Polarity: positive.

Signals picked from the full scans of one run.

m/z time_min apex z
245.058 1.90 7.4e3 -
210.052 1.90 5.5e3 -
120.336 1.90 6.0e4 -
369.113 1.90 5.2e4 1
149.060 1.90 4.2e4 1
102.046 1.90 3.4e4 -
91.054 1.90 3.0e4 1
119.072 1.90 2.4e4 -
131.049 1.90 1.9e4 1
267.029 1.90 1.8e4 -
93.069 1.90 1.7e4 1
77.038 1.90 1.6e4 1
572.137 1.90 1.5e4 -
204.033 1.90 1.3e4 1
333.991 1.90 1.3e4 -
302.001 1.90 1.3e4 -
188.066 1.90 1.3e4 -
234.059 1.90 1.1e4 1
654.097 1.90 1.0e4 1
391.094 1.90 8.4e3 -
117.057 1.90 7.9e3 -
534.187 1.90 7.2e3 1
388.085 1.90 5.4e3 -
286.574 1.90 5.3e3 -
247.128 1.91 8.7e3 -
453.064 1.91 7.9e3 -
550.119 1.92 9.6e3 1
279.096 1.92 8.9e3 -
439.596 1.92 7.8e3 -
294.538 1.92 5.6e3 -
589.138 1.92 1.4e4 1
573.143 1.92 1.3e4 1
462.102 1.93 9.1e3 1
314.046 1.93 5.0e3 -
336.069 1.93 3.5e4 1
367.151 1.93 3.1e4 1
617.203 1.93 2.1e4 -
357.249 1.93 7.0e3 -
244.165 1.94 1.0e4 -
440.087 1.94 6.2e3 2
472.283 1.94 6.1e3 2
215.089 1.94 6.0e3 -
483.270 1.94 6.6e3 2
240.102 1.96 1.7e4 1
257.975 1.96 5.5e3 -
342.165 1.96 1.3e4 -
250.093 1.97 3.5e4 1
263.596 1.97 1.9e4 -
136.062 1.97 1.3e4 -
574.127 1.97 1.8e4 1
306.543 1.97 9.6e3 -
305.086 1.98 2.4e4 -
310.128 1.98 8.0e3 1
328.696 1.98 5.4e3 2
590.123 1.98 5.1e3 -
487.243 1.98 6.6e3 2
218.151 1.98 6.5e3 -
282.119 1.98 6.3e3 -
137.045 1.98 6.1e3 -
509.221 1.99 1.2e4 2
408.221 1.99 8.3e3 2
134.117 1.99 5.6e3 -
166.081 1.99 1.6e4 -
273.951 2.00 9.1e3 -
257.975 2.00 6.3e3 -
364.873 2.01 3.5e4 3
79.018 2.01 5.7e3 -
381.700 2.01 8.6e3 2
185.023 2.01 7.4e3 -
241.977 2.02 3.8e4 -
316.053 2.02 3.4e4 1
362.887 2.02 3.3e4 -
88.951 2.02 2.8e4 -
198.939 2.02 1.5e4 -
273.954 2.02 1.3e4 -
77.037 2.02 1.2e4 -
100.110 2.02 8.7e3 -
558.286 2.02 7.2e3 -
337.198 2.02 5.7e3 -
255.942 2.02 1.3e4 -
326.143 2.03 8.4e3 -
430.227 2.03 5.9e3 -
427.225 2.04 3.0e4 2
315.677 2.04 1.8e4 2
348.102 2.04 6.5e3 -
202.013 2.05 5.2e3 -
472.239 2.05 1.9e4 1
247.128 2.05 9.7e3 -
137.045 2.06 5.1e3 -
311.122 2.06 6.6e3 -
295.127 2.07 1.4e4 -
358.694 2.07 8.3e3 2
218.148 2.08 6.4e3 -
118.122 2.08 6.3e3 -
427.141 2.09 1.5e4 1
173.073 2.10 3.0e4 -
220.117 2.11 4.2e4 1
195.123 2.11 1.3e4 -
233.077 2.11 9.7e3 -
138.541 2.11 5.9e3 -
129.536 2.11 5.9e3 -
150.049 2.11 5.8e3 -
177.953 2.13 7.5e3 -
334.112 2.13 1.6e4 1
252.071 2.13 1.4e4 -
180.088 2.13 7.9e3 -
424.192 2.15 7.4e3 2
406.203 2.15 6.4e3 2
461.249 2.15 5.2e3 -
247.128 2.15 3.4e4 1
347.851 2.15 1.4e4 3
201.122 2.15 7.9e3 -
521.273 2.15 7.8e3 -
450.264 2.15 5.9e3 2
344.685 2.15 5.4e3 -
218.151 2.16 6.9e3 -
126.990 2.16 5.2e3 -
154.990 2.17 6.0e3 -
257.975 2.17 6.0e3 -
506.461 2.17 5.9e3 -
506.260 2.17 5.1e3 -
253.121 2.18 1.9e4 -
275.104 2.18 7.1e3 -
317.044 2.18 6.7e3 -
315.042 2.18 1.2e4 -
408.881 2.19 1.5e4 3
289.153 2.19 5.5e3 -
142.976 2.20 2.6e4 -
207.110 2.20 1.3e4 -
139.017 2.20 8.9e3 -
272.933 2.20 6.9e3 -
255.942 2.21 1.2e4 -
334.160 2.22 1.6e4 1
337.131 2.22 8.0e3 -
417.244 2.22 5.3e4 1
366.218 2.22 1.3e4 -
446.262 2.22 8.8e3 1
593.328 2.22 7.6e3 1
373.203 2.22 5.0e3 -
517.260 2.23 2.8e4 1
384.184 2.23 2.0e4 2
729.411 2.23 1.3e4 1
256.459 2.23 1.1e4 -
630.346 2.23 9.9e3 1
356.209 2.23 7.6e3 2
213.161 2.23 5.4e3 -
430.705 2.23 9.3e3 -
472.759 2.23 7.4e3 2
302.197 2.24 4.4e4 1
485.357 2.24 1.2e4 1
621.761 2.24 9.4e3 2
588.788 2.24 5.6e3 -
273.955 2.25 8.0e3 -
391.228 2.26 2.2e4 3
185.018 2.26 1.0e4 -
266.648 2.26 8.2e3 -
70.012 2.26 5.9e3 -
218.148 2.26 6.9e3 -
390.213 2.26 5.2e3 -
229.155 2.27 1.3e4 -
296.136 2.27 9.8e3 -
477.256 2.27 5.7e3 2
476.759 2.27 1.5e4 2
318.177 2.27 1.0e4 3
157.083 2.28 1.2e4 -
181.071 2.28 7.2e3 -
218.151 2.28 6.6e3 -
500.919 2.28 5.4e3 -
340.684 2.29 1.1e4 -
446.263 2.29 7.4e3 -
500.928 2.29 6.0e3 3
273.951 2.29 7.7e3 -
298.096 2.30 2.7e4 1
239.149 2.30 2.0e4 -
136.062 2.30 9.6e3 -
277.103 2.30 6.6e3 -
218.148 2.30 5.5e3 -
341.185 2.31 9.4e3 -
126.990 2.31 5.1e3 -
346.221 2.32 1.0e4 -
348.176 2.32 9.9e3 -
243.181 2.33 2.6e4 2
229.155 2.33 1.7e4 -
148.111 2.33 1.1e4 1
485.359 2.33 4.9e4 1
159.092 2.33 4.5e4 -
188.318 2.33 4.4e4 -
117.057 2.33 3.9e4 -
132.080 2.33 3.7e4 1
115.054 2.33 3.4e4 -
289.049 2.33 2.6e4 1
227.078 2.33 2.4e4 1
130.064 2.33 2.3e4 1
142.065 2.33 2.3e4 -
243.047 2.33 1.4e4 -
306.038 2.33 1.3e4 -
447.133 2.33 1.0e4 -
373.000 2.33 8.2e3 -
341.013 2.33 5.6e3 -
302.081 2.33 5.1e3 -
